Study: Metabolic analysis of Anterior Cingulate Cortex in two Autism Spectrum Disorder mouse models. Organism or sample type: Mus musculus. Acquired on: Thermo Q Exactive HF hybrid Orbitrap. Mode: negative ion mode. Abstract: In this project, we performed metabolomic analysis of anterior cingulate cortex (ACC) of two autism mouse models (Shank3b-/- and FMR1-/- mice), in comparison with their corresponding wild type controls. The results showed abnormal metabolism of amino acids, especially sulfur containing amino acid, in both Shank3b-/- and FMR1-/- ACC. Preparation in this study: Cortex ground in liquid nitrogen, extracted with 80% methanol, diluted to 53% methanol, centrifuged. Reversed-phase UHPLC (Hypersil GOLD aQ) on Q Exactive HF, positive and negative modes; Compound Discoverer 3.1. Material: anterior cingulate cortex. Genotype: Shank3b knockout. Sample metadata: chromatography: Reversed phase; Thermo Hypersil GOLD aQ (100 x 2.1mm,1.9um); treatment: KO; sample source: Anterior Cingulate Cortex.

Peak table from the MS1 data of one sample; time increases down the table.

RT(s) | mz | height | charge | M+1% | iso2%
733 | 240.0591 | 4.3e5 | - | - | -
733 | 160.9392 | 3.0e5 | - | - | -
733 | 241.0572 | 3.0e5 | - | - | -
733 | 217.9623 | 2.9e5 | - | - | -
733 | 225.0629 | 1.1e5 | - | - | -
733 | 245.9548 | 1.9e5 | - | - | -
733 | 116.9336 | 1.4e5 | - | - | -
733 | 323.1543 | 1.2e5 | - | - | -
733 | 370.2606 | 1.2e5 | - | - | -
733 | 227.1659 | 1.1e5 | - | - | -
733 | 211.1346 | 2.4e5 | - | - | -
734 | 257.9741 | 1.9e5 | - | - | -
734 | 274.0617 | 1.5e5 | - | - | -
734 | 259.0496 | 1.2e5 | - | - | -
734 | 173.9553 | 4.3e5 | - | - | -
734 | 188.0403 | 1.7e5 | - | - | -
734 | 189.0365 | 1.6e5 | - | - | -
735 | 231.0510 | 7.7e5 | - | - | -
735 | 115.9433 | 5.2e5 | - | - | -
735 | 307.1594 | 2.5e5 | - | - | -
735 | 133.0097 | 2.0e5 | - | - | -
735 | 132.0133 | 1.5e5 | - | - | -
735 | 114.9497 | 1.1e5 | - | - | -
735 | 888.5576 | 4.3e5 | - | - | -
735 | 175.0209 | 3.8e5 | - | - | -
735 | 1206.4723 | 2.9e5 | - | - | -
735 | 175.9517 | 2.2e5 | - | - | -
735 | 153.0160 | 2.0e5 | - | - | -
735 | 241.1816 | 2.0e5 | - | - | -
735 | 941.0860 | 1.9e5 | - | - | -
735 | 1210.5367 | 1.3e5 | - | - | -
735 | 841.4849 | 5.3e5 | - | - | -
735 | 882.4595 | 3.6e5 | - | - | -
735 | 201.1502 | 1.7e5 | - | - | -
735 | 993.7418 | 1.6e5 | - | - | -
735 | 311.0215 | 1.4e5 | - | - | -
736 | 841.1830 | 4.9e5 | - | - | -
736 | 1121.8443 | 4.6e5 | 3 | 105 | -
736 | 801.2702 | 4.4e5 | - | - | -
736 | 841.0820 | 4.2e5 | 2 | 82 | -
736 | 844.1297 | 3.9e5 | - | - | -
736 | 882.8823 | 3.6e5 | - | - | -
736 | 801.3174 | 3.5e5 | - | - | -
736 | 1048.7357 | 3.1e5 | - | - | -
736 | 1294.9011 | 3.0e5 | - | - | -
736 | 379.2166 | 2.9e5 | - | - | -
736 | 1206.2584 | 2.8e5 | - | - | -
736 | 101.9245 | 2.5e5 | - | - | -
736 | 1122.4488 | 2.3e5 | - | - | -
736 | 933.9275 | 2.3e5 | - | - | -
736 | 941.3068 | 2.0e5 | - | - | -
736 | 993.6242 | 1.9e5 | - | - | -
736 | 931.4309 | 1.9e5 | - | - | -
736 | 762.0782 | 1.9e5 | - | - | -
736 | 990.9237 | 1.8e5 | - | - | -
736 | 934.1504 | 1.5e5 | - | - | -
736 | 891.7689 | 1.5e5 | - | - | -
736 | 885.7198 | 7.5e5 | - | - | -
736 | 885.7730 | 7.1e5 | - | - | -
736 | 931.6531 | 6.7e5 | - | - | -
736 | 882.6704 | 6.6e5 | - | - | -
736 | 1052.0439 | 6.4e5 | - | - | -
736 | 885.5090 | 5.7e5 | 1 | 31 | -
736 | 990.1590 | 5.7e5 | - | - | -
736 | 986.5749 | 5.5e5 | - | - | -
736 | 986.3956 | 5.4e5 | - | - | -
736 | 888.7153 | 5.4e5 | - | - | -
736 | 1051.7927 | 5.2e5 | - | - | -
736 | 353.2342 | 5.2e5 | - | - | -
736 | 989.8041 | 5.1e5 | - | - | -
736 | 885.4563 | 4.6e5 | - | - | -
736 | 1048.5503 | 4.2e5 | - | - | -
736 | 885.8778 | 4.2e5 | - | - | -
736 | 935.2047 | 4.1e5 | - | - | -
736 | 841.6322 | 3.6e5 | - | - | -
736 | 1118.5165 | 3.6e5 | - | - | -
736 | 1125.7070 | 3.5e5 | - | - | -
736 | 838.5875 | 3.4e5 | - | - | -
736 | 798.4168 | 3.4e5 | - | - | -
736 | 838.6380 | 3.3e5 | - | - | -
736 | 888.4525 | 3.3e5 | - | - | -
736 | 937.8105 | 3.2e5 | 2 | 89 | -
736 | 1118.5865 | 3.2e5 | - | - | -
736 | 989.6872 | 3.1e5 | - | - | -
736 | 990.3347 | 3.0e5 | - | - | -
736 | 986.3379 | 2.5e5 | - | - | -
736 | 841.5323 | 2.5e5 | - | - | -
736 | 803.8381 | 2.5e5 | - | - | -
736 | 937.1457 | 2.4e5 | - | - | -
736 | 1129.7034 | 2.4e5 | - | - | -
736 | 840.5322 | 2.3e5 | - | - | -
736 | 886.0337 | 2.3e5 | - | - | -
736 | 1407.3884 | 2.1e5 | - | - | -
736 | 1210.2533 | 2.0e5 | - | - | -
736 | 1058.8486 | 2.0e5 | - | - | -
736 | 1402.8054 | 1.5e5 | - | - | -
737 | 100.9263 | 1.0e6 | - | - | -
737 | 934.9266 | 9.1e5 | - | - | -
737 | 989.8636 | 7.8e5 | - | - | -
737 | 882.7241 | 6.9e5 | - | - | -
737 | 882.6178 | 6.7e5 | - | - | -
737 | 798.5599 | 5.9e5 | - | - | -
737 | 1055.4760 | 5.8e5 | - | - | -
737 | 841.2332 | 5.1e5 | - | - | -
737 | 838.3874 | 5.1e5 | - | - | -
737 | 1055.6008 | 4.7e5 | - | - | -
737 | 838.5375 | 4.7e5 | - | - | -
737 | 938.0329 | 4.7e5 | - | - | -
737 | 931.9312 | 4.5e5 | - | - | -
737 | 1202.1921 | 4.3e5 | - | - | -
737 | 841.2832 | 4.2e5 | - | - | -
737 | 1048.3623 | 4.2e5 | - | - | -
737 | 844.0796 | 4.2e5 | - | - | -
737 | 1051.6057 | 4.0e5 | 2 | 102 | -
737 | 1202.1202 | 4.0e5 | - | - | -
737 | 931.5408 | 3.9e5 | 3 | 147 | -
737 | 1129.7674 | 3.8e5 | - | - | -
737 | 843.9285 | 3.6e5 | - | - | -
737 | 1055.2262 | 3.5e5 | - | - | -
737 | 993.0944 | 3.5e5 | - | - | -
737 | 801.2210 | 3.5e5 | - | - | -
737 | 931.9879 | 3.5e5 | 2 | 59 | -
737 | 844.1790 | 3.5e5 | - | - | -
737 | 838.3363 | 3.5e5 | - | - | -
737 | 798.4638 | 3.4e5 | - | - | -
737 | 1202.2632 | 3.3e5 | - | - | -
737 | 838.2365 | 3.2e5 | - | - | -
737 | 1202.0503 | 3.2e5 | 2 | 98 | -
737 | 843.9800 | 3.2e5 | - | - | -
737 | 801.0313 | 3.2e5 | 3 | 232 | -
737 | 986.8099 | 3.0e5 | - | - | -
737 | 1048.1710 | 2.9e5 | 2 | 75 | -
737 | 1125.6397 | 2.8e5 | - | - | -
737 | 762.1233 | 2.8e5 | - | - | -
737 | 1052.2311 | 2.7e5 | - | - | -
737 | 1126.0421 | 2.6e5 | - | - | -
737 | 935.3154 | 2.5e5 | - | - | -
737 | 992.4447 | 2.4e5 | - | - | -
737 | 1125.5723 | 2.4e5 | 3 | 148 | -
737 | 988.9243 | 2.4e5 | - | - | -
737 | 1129.6366 | 2.4e5 | - | - | -
737 | 885.3494 | 2.3e5 | - | - | -
737 | 885.9838 | 2.2e5 | - | - | -
737 | 881.7735 | 1.8e5 | - | - | -
737 | 804.0274 | 1.8e5 | - | - | -
737 | 1124.7744 | 1.8e5 | - | - | -
737 | 1121.7789 | 1.7e5 | 3 | 322 | -
737 | 1050.9191 | 1.7e5 | - | - | -
737 | 126.9305 | 1.7e5 | - | - | -
737 | 152.0196 | 1.6e5 | - | - | -
737 | 800.3666 | 1.4e5 | - | - | -
737 | 934.8716 | 1.1e6 | - | - | -
737 | 934.9816 | 8.9e5 | - | - | -
737 | 989.9820 | 8.8e5 | - | - | -
737 | 885.6142 | 7.6e5 | - | - | -
737 | 931.7639 | 6.8e5 | - | - | -
737 | 882.5657 | 6.3e5 | - | - | -
737 | 841.3333 | 6.2e5 | - | - | -
737 | 1122.0456 | 5.8e5 | - | - | -
737 | 882.5126 | 5.4e5 | - | - | -
737 | 885.8250 | 5.2e5 | - | - | -
737 | 838.4376 | 5.2e5 | - | - | -
737 | 838.4873 | 5.1e5 | - | - | -
737 | 801.1744 | 5.0e5 | - | - | -
737 | 1048.4235 | 5.0e5 | - | - | -
737 | 1202.3347 | 4.8e5 | - | - | -
737 | 990.2184 | 4.7e5 | - | - | -
737 | 1051.7309 | 4.7e5 | - | - | -
737 | 841.4334 | 4.6e5 | - | - | -
737 | 986.6928 | 4.5e5 | - | - | -
737 | 885.9297 | 4.3e5 | - | - | -
737 | 1118.3201 | 4.3e5 | - | - | -
737 | 938.2561 | 4.3e5 | - | - | -
737 | 885.4030 | 4.2e5 | - | - | -
737 | 1048.4852 | 4.2e5 | - | - | -
737 | 1048.2353 | 4.1e5 | - | - | -
737 | 986.8701 | 4.0e5 | - | - | -
737 | 938.0894 | 3.8e5 | - | - | -
737 | 938.1992 | 3.8e5 | - | - | -
737 | 993.3900 | 3.7e5 | - | - | -
737 | 1055.2890 | 3.6e5 | - | - | -
737 | 935.2592 | 3.6e5 | - | - | -
737 | 931.4872 | 3.6e5 | 3 | 167 | -
737 | 1198.2689 | 3.5e5 | - | - | -
737 | 764.6660 | 3.5e5 | - | - | -
737 | 844.3298 | 3.4e5 | - | - | -
737 | 297.0480 | 3.1e5 | - | - | -
737 | 934.6472 | 3.0e5 | 2 | 154 | -
737 | 882.9348 | 3.0e5 | - | - | -
737 | 1051.5479 | 2.9e5 | - | - | -
737 | 993.0349 | 2.8e5 | - | - | -
737 | 844.0290 | 2.7e5 | - | - | -
737 | 884.8249 | 2.5e5 | - | - | -
737 | 762.0347 | 2.5e5 | - | - | -
737 | 1118.1181 | 2.5e5 | 3 | 119 | -
737 | 803.9799 | 2.3e5 | - | - | -
737 | 1052.3537 | 2.3e5 | - | - | -
737 | 267.0140 | 2.3e5 | - | - | -
737 | 992.1526 | 2.2e5 | - | - | -
737 | 1198.4871 | 2.2e5 | - | - | -
737 | 1299.2010 | 2.2e5 | - | - | -
737 | 1402.6423 | 2.1e5 | - | - | -
737 | 993.6818 | 2.0e5 | - | - | -
737 | 1210.3923 | 2.0e5 | - | - | -
737 | 1050.9821 | 1.9e5 | - | - | -
737 | 1299.0502 | 1.9e5 | - | - | -
737 | 988.9824 | 1.8e5 | - | - | -
737 | 801.5073 | 1.8e5 | - | - | -
737 | 310.0250 | 1.7e5 | - | - | -
737 | 992.0951 | 1.7e5 | - | - | -
737 | 220.0359 | 1.4e5 | - | - | -
737 | 130.9295 | 1.4e5 | - | - | -
737 | 986.6325 | 9.2e5 | - | - | -
737 | 931.5959 | 8.9e5 | - | - | -
737 | 989.9221 | 8.4e5 | - | - | -
737 | 217.0037 | 8.1e5 | - | - | -
737 | 885.6668 | 7.5e5 | - | - | -
737 | 1055.4134 | 7.0e5 | - | - | -
737 | 1051.9797 | 6.9e5 | - | - | -
737 | 938.1439 | 6.7e5 | - | - | -
737 | 882.7764 | 6.7e5 | - | - | -
737 | 934.7031 | 6.5e5 | 3 | 116 | -
737 | 993.2707 | 6.4e5 | - | - | -
737 | 931.7085 | 6.2e5 | - | - | -
737 | 990.0989 | 6.2e5 | - | - | -
737 | 885.5609 | 6.1e5 | - | - | -
737 | 986.7507 | 5.9e5 | - | - | -
737 | 1051.9174 | 5.8e5 | - | - | -
737 | 888.6112 | 5.8e5 | - | - | -
737 | 841.3834 | 5.3e5 | - | - | -
737 | 937.8670 | 5.2e5 | - | - | -
737 | 934.7600 | 5.1e5 | 3 | 101 | -
737 | 986.4562 | 5.1e5 | - | - | -
737 | 986.5145 | 5.0e5 | - | - | -
737 | 993.2113 | 5.0e5 | - | - | -
737 | 1121.9787 | 4.9e5 | 3 | 126 | -
737 | 993.1530 | 4.8e5 | - | - | -
737 | 937.9779 | 4.8e5 | - | - | -
737 | 1125.8404 | 4.6e5 | - | - | -
737 | 1055.3498 | 4.5e5 | - | - | -
737 | 990.2769 | 4.5e5 | - | - | -
737 | 888.8214 | 4.5e5 | - | - | -
737 | 993.4484 | 4.5e5 | - | - | -
737 | 888.5044 | 4.4e5 | - | - | -
737 | 882.8302 | 4.4e5 | - | - | -
737 | 1122.3788 | 4.2e5 | - | - | -
737 | 933.8725 | 4.1e5 | - | - | -
737 | 1121.9127 | 4.1e5 | 3 | 106 | -
737 | 133.9241 | 4.1e5 | - | - | -
737 | 841.1325 | 4.0e5 | - | - | -
737 | 801.1264 | 3.9e5 | - | - | -
737 | 1118.2507 | 3.8e5 | - | - | -
737 | 798.5132 | 3.8e5 | - | - | -
737 | 421.1187 | 3.7e5 | - | - | -
737 | 798.6066 | 3.7e5 | - | - | -
737 | 1206.3311 | 3.6e5 | - | - | -
737 | 1125.7743 | 3.5e5 | - | - | -
737 | 844.2292 | 3.4e5 | - | - | -
737 | 798.3679 | 3.1e5 | - | - | -
737 | 801.0786 | 3.0e5 | - | - | -
737 | 932.0439 | 3.0e5 | - | - | -
737 | 844.3805 | 2.9e5 | - | - | -
737 | 934.5918 | 2.9e5 | 2 | 178 | -
737 | 1048.1086 | 2.8e5 | 2 | 105 | -
737 | 156.9451 | 2.8e5 | - | - | -
737 | 800.9822 | 2.8e5 | - | - | -
737 | 1118.1833 | 2.8e5 | - | - | -
737 | 764.7577 | 2.5e5 | - | - | -
737 | 933.9828 | 2.4e5 | - | - | -
737 | 376.2171 | 2.4e5 | - | - | -
737 | 1202.6226 | 2.4e5 | - | - | -
737 | 1058.9086 | 2.3e5 | - | - | -
737 | 1055.1006 | 2.3e5 | - | - | -
737 | 1198.1254 | 2.3e5 | - | - | -
737 | 762.2155 | 2.2e5 | - | - | -
737 | 888.3474 | 2.2e5 | - | - | -
737 | 1206.1880 | 2.1e5 | - | - | -
737 | 989.6266 | 2.1e5 | - | - | -
737 | 992.9749 | 2.1e5 | - | - | -
737 | 1120.7147 | 2.1e5 | 1 | 79 | -
737 | 888.9266 | 2.1e5 | - | - | -
737 | 841.0318 | 2.0e5 | - | - | -
737 | 1054.2273 | 1.9e5 | - | - | -
737 | 1198.1984 | 1.8e5 | - | - | -
737 | 1129.9006 | 1.7e5 | - | - | -
737 | 333.2082 | 1.6e5 | - | - | -
737 | 279.1278 | 1.6e5 | - | - | -
737 | 840.9826 | 1.5e5 | - | - | -
738 | 216.0390 | 7.9e5 | - | - | -
738 | 1051.8556 | 5.9e5 | - | - | -
738 | 993.3300 | 5.5e5 | - | - | -
738 | 1055.5379 | 5.3e5 | - | - | -
738 | 888.7682 | 4.0e5 | - | - | -
738 | 1202.4068 | 4.0e5 | - | - | -
738 | 1048.2983 | 3.9e5 | - | - | -
738 | 1051.6659 | 3.3e5 | 2 | 99 | -
738 | 838.2867 | 3.0e5 | - | - | -
738 | 1294.9790 | 2.8e5 | - | - | -
738 | 891.5014 | 2.7e5 | - | - | -
738 | 1206.6173 | 2.4e5 | - | - | -
738 | 941.1956 | 2.4e5 | - | - | -
738 | 1055.1632 | 2.3e5 | 2 | 149 | -
738 | 801.4602 | 2.2e5 | - | - | -
738 | 1050.6065 | 2.2e5 | - | - | -
738 | 1201.9781 | 2.2e5 | 2 | 142 | -
738 | 933.8139 | 2.1e5 | - | - | -
738 | 266.0178 | 2.1e5 | - | - | -
738 | 201.9580 | 2.0e5 | - | - | -
738 | 992.2121 | 2.0e5 | - | - | -
738 | 195.0269 | 1.9e5 | - | - | -
738 | 884.6670 | 1.7e5 | - | - | -
738 | 934.8149 | 7.4e5 | - | - | -
738 | 990.0406 | 7.0e5 | - | - | -
738 | 1118.0496 | 2.6e5 | 3 | 109 | -
738 | 844.2804 | 2.4e5 | - | - | -
738 | 232.9759 | 2.2e5 | - | - | -
738 | 1058.7237 | 1.8e5 | - | - | -
739 | 445.1880 | 5.4e5 | 1 | 32 | -
739 | 989.7448 | 4.6e5 | - | - | -
739 | 174.0247 | 4.0e5 | - | - | -
739 | 937.9219 | 3.7e5 | - | - | -
739 | 993.5063 | 3.6e5 | - | - | -
739 | 1206.4010 | 3.2e5 | - | - | -
739 | 798.7017 | 2.6e5 | - | - | -
739 | 1126.1077 | 2.1e5 | - | - | -
739 | 1346.8946 | 2.1e5 | - | - | -
739 | 283.1920 | 1.2e5 | - | - | -
739 | 888.6627 | 6.6e5 | - | - | -
739 | 1125.9747 | 4.8e5 | - | - | -
739 | 1129.5010 | 2.9e5 | - | - | -
739 | 996.6189 | 2.7e5 | - | - | -
739 | 1059.0310 | 2.3e5 | - | - | -
739 | 230.0546 | 2.1e5 | - | - | -
739 | 176.0203 | 1.9e5 | - | - | -
739 | 229.0261 | 1.6e5 | - | - | -
739 | 1347.3966 | 1.5e5 | - | - | -
739 | 1346.6452 | 1.5e5 | - | - | -
739 | 173.0283 | 1.4e5 | - | - | -
739 | 349.2028 | 1.2e5 | - | - | -
739 | 422.1194 | 1.0e5 | - | - | -
739 | 233.0437 | 1.3e6 | - | - | -
739 | 218.9586 | 5.3e5 | - | - | -
739 | 213.1501 | 5.1e5 | - | - | -
739 | 235.0394 | 2.9e5 | - | - | -
739 | 278.9254 | 1.4e5 | - | - | -
739 | 374.2457 | 1.1e5 | - | - | -
740 | 277.0507 | 4.6e5 | - | - | -
740 | 275.0581 | 4.3e5 | - | - | -
740 | 246.0629 | 2.3e5 | - | - | -
740 | 208.9220 | 2.3e5 | - | - | -
740 | 274.0617 | 1.5e5 | - | - | -
740 | 1053.1038 | 1.5e5 | - | - | -
740 | 290.0701 | 1.1e5 | - | - | -
740 | 276.0543 | 7.0e5 | - | - | -
740 | 234.0430 | 3.4e5 | - | - | -
740 | 257.9742 | 1.8e5 | - | - | -
740 | 252.9289 | 1.7e5 | - | - | -
740 | 247.0592 | 1.6e5 | - | - | -
740 | 840.5810 | 1.6e5 | - | - | -
740 | 937.0919 | 1.3e5 | - | - | -
741 | 169.1239 | 1.8e5 | - | - | -
741 | 1205.1178 | 1.6e5 | - | - | -
741 | 143.0718 | 1.3e5 | - | - | -
741 | 307.1591 | 1.2e5 | - | - | -
741 | 257.1763 | 1.2e5 | - | - | -
741 | 116.9061 | 2.2e5 | - | - | -
741 | 245.9548 | 2.1e5 | - | - | -
742 | 244.9548 | 1.1e6 | - | - | -
742 | 243.9586 | 8.5e5 | - | - | -
742 | 287.2234 | 3.2e5 | - | - | -
742 | 202.8579 | 2.3e5 | - | - | -
742 | 118.9331 | 1.4e5 | - | - | -
742 | 160.8988 | 1.1e5 | - | - | -
742 | 242.9621 | 2.3e5 | - | - | -
742 | 258.9705 | 2.3e5 | - | - | -
742 | 194.0307 | 2.0e5 | - | - | -
742 | 231.8700 | 1.9e5 | - | - | -
742 | 223.0829 | 1.0e5 | - | - | -
743 | 198.8649 | 4.0e5 | - | - | -
743 | 241.1815 | 2.5e5 | - | - | -
743 | 129.0925 | 1.1e5 | - | - | -
744 | 277.1815 | 1.7e5 | - | - | -
744 | 285.2078 | 7.3e5 | 1 | 20 | -
744 | 327.1644 | 3.4e5 | - | - | -
744 | 116.9529 | 1.6e5 | - | - | -
745 | 219.1395 | 2.5e5 | - | - | -
745 | 466.0918 | 1.5e5 | 2 | 93 | -
745 | 232.9352 | 1.1e5 | - | - | -
745 | 228.9465 | 2.8e5 | - | - | -
745 | 231.9393 | 2.3e5 | - | - | -
746 | 160.9723 | 1.2e5 | - | - | -
746 | 473.2197 | 4.3e5 | 1 | 29 | -
746 | 246.9508 | 1.1e5 | - | - | -
747 | 115.9162 | 1.9e5 | - | - | -
747 | 215.1658 | 5.1e5 | - | - | -
747 | 339.1644 | 5.9e5 | - | - | -
747 | 243.1971 | 3.0e5 | - | - | -
747 | 375.2186 | 1.2e5 | - | - | -
748 | 299.7770 | 2.0e5 | - | - | -
748 | 323.1543 | 1.2e5 | - | - | -
